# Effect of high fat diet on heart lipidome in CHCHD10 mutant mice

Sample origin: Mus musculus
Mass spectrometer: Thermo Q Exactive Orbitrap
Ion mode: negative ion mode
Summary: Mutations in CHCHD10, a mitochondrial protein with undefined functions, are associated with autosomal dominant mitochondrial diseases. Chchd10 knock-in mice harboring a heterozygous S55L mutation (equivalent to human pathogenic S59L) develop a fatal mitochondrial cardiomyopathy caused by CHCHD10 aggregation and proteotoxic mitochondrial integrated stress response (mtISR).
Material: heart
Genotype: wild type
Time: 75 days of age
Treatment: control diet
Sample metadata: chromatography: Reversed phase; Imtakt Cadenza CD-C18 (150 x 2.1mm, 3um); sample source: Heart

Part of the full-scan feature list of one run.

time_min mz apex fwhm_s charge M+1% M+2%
10.35 297.1531 3.9e5 11 1 20 6
10.35 293.1762 3.4e5 28 1 20 -
10.35 365.2254 2.2e5 10 - - -
10.35 265.1481 1.9e5 12 - - -
10.35 366.2267 1.7e5 12 - - -
10.35 235.9263 1.2e5 29 - - -
10.35 458.1302 1.0e5 12 - - -
10.35 473.2831 9.1e4 24 1 36 -
10.35 650.9504 8.4e4 27 - - -
10.35 443.1340 8.1e4 11 1 23 44
10.35 393.1721 7.6e4 15 - - -
10.35 391.2249 7.3e4 12 1 22 -
10.35 242.9436 7.0e4 31 - - -
10.35 378.9187 6.3e4 23 - - -
10.35 417.2244 6.2e4 10 1 23 -
10.35 703.4578 5.6e4 10 1 52 -
10.35 818.5582 5.6e4 12 1 50 -
10.37 381.1741 4.7e5 12 1 22 4
10.37 468.1823 3.3e5 11 1 34 6
10.37 231.9318 3.1e5 13 - - -
10.37 459.1292 1.9e5 13 1 23 39
10.37 442.0905 1.9e5 11 1 25 75
10.37 249.9784 1.8e5 29 - - -
10.37 400.1479 1.6e5 13 1 26 34
10.37 646.4277 1.5e5 8 1 47 14
10.37 429.1794 1.5e5 10 1 27 43
10.37 456.1297 1.4e5 12 - - -
10.37 472.1767 1.3e5 10 1 24 -
10.37 634.8821 1.1e5 22 1 39 34
10.37 453.1308 1.1e5 13 1 29 69
10.37 662.4228 1.0e5 11 1 51 15
10.37 627.4757 9.2e4 8 1 52 -
10.37 486.2290 9.2e4 7 1 25 -
10.37 441.2073 8.4e4 13 1 21 -
10.37 248.9607 7.2e4 27 - - -
10.37 633.8859 6.9e4 16 - - -
10.37 708.4277 5.8e4 7 1 36 -
10.37 540.1644 5.5e4 11 1 39 -
10.39 457.1285 1.4e5 13 - - -
10.39 536.1699 1.4e5 15 1 32 -
10.39 221.1548 7.2e4 28 - - -
10.39 379.1565 6.9e4 26 - - -
10.39 316.9480 6.1e4 23 - - -
10.39 310.9314 5.9e4 27 - - -
10.41 1015.4925 5.7e4 15 - - -
10.43 518.3618 1.6e5 10 1 34 -
10.45 560.3339 1.7e5 10 1 29 -
10.45 628.3216 6.4e4 11 1 34 -
10.45 635.4116 5.9e4 7 1 49 -
10.47 947.5045 1.6e5 13 1 55 -
10.47 577.3249 6.1e4 10 1 27 -
10.49 925.5229 6.7e5 12 1 50 16
10.58 842.5569 6.0e4 11 1 46 -
10.64 971.5076 2.6e5 11 1 55 -
10.64 865.5045 1.9e5 10 1 64 19
10.64 993.4899 6.7e4 11 1 54 20
10.78 804.5204 5.8e4 27 1 56 -
10.82 1015.4926 6.2e4 12 1 48 18
10.84 606.3806 2.5e5 10 1 33 14
10.84 947.5050 2.4e5 12 1 50 -
10.84 579.3613 6.7e4 11 1 40 35
10.87 632.3962 5.0e5 10 1 38 8
10.87 605.3774 1.7e5 10 - - -
10.87 615.4061 1.1e5 11 1 42 -
10.89 569.4003 6.5e4 11 1 36 -
11.01 897.4915 5.7e4 11 1 46 -
11.07 841.5044 1.2e5 10 1 51 15
11.12 911.4629 8.8e4 13 2 89 -
11.16 951.5391 7.8e4 19 1 52 20
11.22 605.4072 2.6e5 11 1 40 8
11.26 590.4472 7.9e4 11 1 31 -
11.43 817.5045 2.9e5 11 1 55 16
11.43 1013.4772 8.7e4 11 - - -
11.45 945.4895 3.3e5 11 1 51 -
11.45 1030.4672 6.6e4 11 1 47 -
11.47 762.5092 6.4e4 14 1 41 12
11.60 602.4473 8.0e4 11 1 34 -
11.60 443.2481 6.5e4 16 1 33 -
11.72 560.4364 5.6e4 10 1 40 -
11.79 743.4888 5.7e4 13 1 53 13
11.83 899.5314 2.3e5 11 1 48 18
11.91 793.5044 1.5e5 11 1 57 15
11.91 867.5203 1.3e5 11 1 55 19
11.93 854.4995 4.5e5 12 1 51 16
11.95 927.5390 7.1e4 19 - - -
11.95 876.4815 6.8e4 12 1 59 28
11.97 604.4628 6.6e5 11 1 36 6
11.99 949.5230 1.3e5 12 1 57 19
12.06 894.5885 6.8e4 15 1 54 21
12.12 880.5157 7.9e4 11 1 62 25
12.18 905.5211 8.0e4 12 1 54 21
12.27 769.5042 3.4e5 11 1 45 15
12.41 843.5202 6.8e4 12 1 46 23
12.45 574.4521 1.7e5 11 1 34 6
12.47 249.9784 2.0e5 15 - - -
12.47 235.9264 1.3e5 6 - - -
12.51 852.4815 1.2e5 12 1 51 -
12.57 872.5465 4.0e5 27 1 51 16
12.57 940.5335 7.3e4 27 1 60 15
12.65 538.1858 5.6e4 13 1 37 -
